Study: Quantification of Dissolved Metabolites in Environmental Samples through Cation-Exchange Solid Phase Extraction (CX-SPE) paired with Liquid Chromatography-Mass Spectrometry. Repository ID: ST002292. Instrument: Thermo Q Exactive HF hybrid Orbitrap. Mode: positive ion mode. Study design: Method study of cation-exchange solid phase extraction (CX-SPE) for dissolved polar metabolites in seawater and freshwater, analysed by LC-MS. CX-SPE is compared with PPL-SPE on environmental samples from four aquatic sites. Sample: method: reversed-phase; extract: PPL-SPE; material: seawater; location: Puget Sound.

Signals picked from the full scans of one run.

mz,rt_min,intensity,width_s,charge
167.013,0.63,4.4e7,2,-
124.041,0.63,4.1e7,2,1
152.036,0.63,3.1e7,2,1
145.035,0.63,2.3e7,2,-
180.951,0.63,2.0e7,2,-
97.992,0.63,1.7e7,2,-
192.062,0.63,1.6e7,2,1
180.073,0.63,1.5e7,2,-
139.018,0.63,1.1e7,2,-
106.992,0.63,1.0e7,2,-
178.972,0.63,9.7e6,2,-
165.068,0.63,7.6e6,2,1
249.937,0.63,6.7e6,2,-
216.994,0.63,5.6e6,2,-
132.004,0.63,5.4e6,2,-
111.010,0.63,4.4e6,2,-
262.050,0.63,4.3e6,2,-
90.526,0.63,4.1e6,2,-
165.070,0.63,3.9e6,2,1
329.916,0.63,3.9e6,2,-
102.536,0.63,3.8e6,2,-
172.956,0.63,3.8e6,2,-
208.039,0.63,3.2e6,2,-
349.929,0.63,3.0e6,2,-
188.062,0.63,3.0e6,2,-
168.565,0.63,2.8e6,1,-
381.863,0.63,2.6e6,1,-
331.963,0.63,2.6e6,2,-
354.089,0.63,2.6e6,1,-
275.986,0.63,2.5e6,1,-
216.988,0.63,2.3e6,2,-
139.987,0.63,2.3e6,2,-
352.932,0.63,2.2e6,1,-
323.931,0.63,1.9e6,1,-
134.987,0.63,1.8e6,1,-
202.997,0.63,1.6e6,2,-
303.918,0.63,1.6e6,1,-
154.990,0.63,1.6e6,2,-
206.965,0.63,1.4e6,1,-
100.981,0.63,1.3e6,2,-
